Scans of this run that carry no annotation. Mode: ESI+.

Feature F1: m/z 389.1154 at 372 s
mass | int
167.0569 | 3693
207.0452 | 1625
209.0088 | 1178
210.0151 | 1369
223.0622 | 9999
225.0417 | 5507
226.0430 | 1783
283.0301 | 1083
297.0826 | 3725
302.0490 | 1083

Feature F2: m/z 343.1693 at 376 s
mass | int
105.0339 | 1970
106.0384 | 771
163.0359 | 441
163.0757 | 9999
164.0762 | 510
303.0098 | 523
341.2259 | 1515

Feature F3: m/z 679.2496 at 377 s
mass | int
271.0385 | 419
337.1047 | 4982
338.1067 | 1654
365.1388 | 9999
366.1410 | 2401
677.4093 | 612

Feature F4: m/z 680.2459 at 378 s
mass | int
337.1052 | 6708
338.1029 | 909
339.1107 | 428
344.8918 | 407
365.1378 | 9999
366.1416 | 2110
677.4224 | 669

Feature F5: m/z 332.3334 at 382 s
mass | int
105.0320 | 1671
149.0603 | 9999
150.0625 | 860
151.0635 | 418
191.0210 | 577
215.0183 | 553
268.8758 | 810
332.3304 | 1817

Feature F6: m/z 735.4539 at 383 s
mass | int
87.0446 | 917
274.9035 | 799
421.2270 | 1361
423.3110 | 976
482.7895 | 740
689.0419 | 858
689.4533 | 976
690.4388 | 1272
692.0164 | 887
735.4484 | 9999

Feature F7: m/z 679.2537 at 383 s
mass | int
337.1038 | 5541
338.1066 | 1589
365.1352 | 9999
366.1375 | 1348
677.4058 | 530

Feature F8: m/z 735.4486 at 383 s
mass | int
245.0833 | 534
337.1173 | 595
365.1255 | 534
393.0579 | 616
437.2470 | 513
480.0790 | 677
643.4375 | 575
683.1052 | 534
732.4871 | 575
735.4515 | 9999

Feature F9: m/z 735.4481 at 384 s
mass | int
141.9853 | 824
225.1171 | 618
262.9093 | 755
425.1013 | 595
442.7564 | 641
631.4029 | 1121
689.4438 | 778
690.4745 | 709
720.0001 | 595
735.4481 | 9999

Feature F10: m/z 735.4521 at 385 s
mass | int
87.0446 | 812
149.1321 | 700
164.9260 | 677
381.8892 | 677
392.8131 | 700
535.3093 | 835
542.4904 | 700
643.4738 | 722
689.4561 | 1422
735.4457 | 9999

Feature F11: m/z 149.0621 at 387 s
mass | int
105.0351 | 4365
106.0372 | 505
121.0282 | 423
149.0610 | 9999

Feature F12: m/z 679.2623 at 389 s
mass | int
337.1073 | 4099
338.1113 | 1456
365.1357 | 9999
366.1444 | 1095

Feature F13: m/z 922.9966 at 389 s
mass | int
175.9891 | 1641
238.9581 | 1419
247.9347 | 1485
248.9151 | 2439
299.9266 | 1751
321.9279 | 1485
545.9605 | 1375
565.9645 | 2593
677.9800 | 6188
789.9826 | 9999

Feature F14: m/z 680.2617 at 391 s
mass | int
337.1044 | 4516
338.1079 | 933
365.1357 | 9999
366.1391 | 2544
367.1574 | 732
677.3986 | 467

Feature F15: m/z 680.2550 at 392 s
mass | int
337.1073 | 5156
338.1143 | 502
365.1364 | 9999
366.1421 | 1587
677.4129 | 428

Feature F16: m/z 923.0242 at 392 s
mass | int
247.9353 | 1833
250.9083 | 1417
321.9356 | 2634
341.9365 | 1184
453.9438 | 983
565.9588 | 2567
677.9805 | 3417
678.9696 | 1267
789.9893 | 6135
923.0120 | 9999

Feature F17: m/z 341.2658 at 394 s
mass | int
83.0485 | 658
87.0418 | 573
105.0325 | 2420
163.0748 | 9999
164.0828 | 722
197.1194 | 594
198.0887 | 658
297.1579 | 552
339.0265 | 658
339.1101 | 2676

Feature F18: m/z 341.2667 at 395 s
mass | int
105.0357 | 2739
106.0365 | 721
153.0511 | 432
163.0735 | 9999
164.0798 | 1261
210.8624 | 432
261.0078 | 558
294.0147 | 576
339.1061 | 2846
341.2681 | 2486

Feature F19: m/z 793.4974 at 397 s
mass | int
284.8721 | 1148
288.8259 | 1088
299.1413 | 1027
342.8055 | 1117
364.8559 | 936
382.8654 | 1088
631.4011 | 997
747.4813 | 876
748.4981 | 1178
793.4977 | 9999

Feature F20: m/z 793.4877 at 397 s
mass | int
87.0451 | 819
89.0548 | 488
375.0444 | 523
382.8543 | 488
403.8130 | 435
438.8388 | 575
596.6894 | 505
747.4838 | 470
789.5507 | 679
793.4896 | 9999

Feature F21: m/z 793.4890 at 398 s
mass | int
337.1161 | 451
347.0184 | 469
435.7562 | 541
469.0738 | 668
747.4864 | 1083
750.9503 | 505
789.5801 | 596
790.6060 | 578
791.2646 | 469
793.4952 | 9999

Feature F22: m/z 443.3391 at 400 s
mass | int
101.0717 | 7895
163.0784 | 9999
164.9382 | 5264
195.0247 | 7630
275.1741 | 5790
315.0923 | 7107
343.1589 | 6055
345.2408 | 7107
390.9889 | 5790
396.0554 | 5264

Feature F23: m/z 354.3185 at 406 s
mass | int
139.0845 | 9999
230.1399 | 6586
254.8753 | 7802
257.2280 | 6098
321.0863 | 5854
331.3002 | 6342
331.3268 | 5610
345.0012 | 7074
350.3210 | 5610
354.3185 | 6342

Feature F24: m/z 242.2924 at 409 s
mass | int
85.1021 | 9999
97.0240 | 3107
105.0321 | 2837
124.9383 | 2433
142.9542 | 7296
160.9636 | 3378
172.9546 | 7569
178.9859 | 3514
208.1429 | 5272

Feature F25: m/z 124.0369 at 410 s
mass | int
123.0544 | 1148
123.0921 | 1722
124.0399 | 815
124.0872 | 9999

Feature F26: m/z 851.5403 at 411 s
mass | int
88.0470 | 536
224.0482 | 472
292.2326 | 425
338.1139 | 536
364.8697 | 441
365.1502 | 441
765.2485 | 472
805.5391 | 1465
807.9907 | 834
851.5363 | 9999

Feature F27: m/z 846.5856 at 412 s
mass | int
87.0464 | 3374
203.1268 | 4875
314.8673 | 3874
337.1011 | 3249
365.1472 | 3249
432.7633 | 3501
502.8034 | 4250
740.8270 | 3874
805.5303 | 7499
846.5886 | 9999

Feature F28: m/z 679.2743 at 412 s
mass | int
337.1032 | 5703
338.0959 | 668
365.1375 | 9999
366.1380 | 2531
631.3950 | 508
677.4050 | 517

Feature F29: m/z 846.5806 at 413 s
mass | int
87.0457 | 9999
138.0495 | 3252
203.1296 | 2114
465.2906 | 2114
496.7472 | 2763
650.6894 | 2032
748.4995 | 2276
805.5211 | 2276
807.9955 | 4065
846.5759 | 8456

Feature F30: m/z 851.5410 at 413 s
mass | int
149.0652 | 796
338.1157 | 500
409.1005 | 518
768.4597 | 666
805.5089 | 1389
806.5217 | 555
808.0082 | 944
847.5752 | 593
849.5748 | 778
851.5350 | 9999

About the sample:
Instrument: maXis
Run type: blank
Title: Danone fermentation study
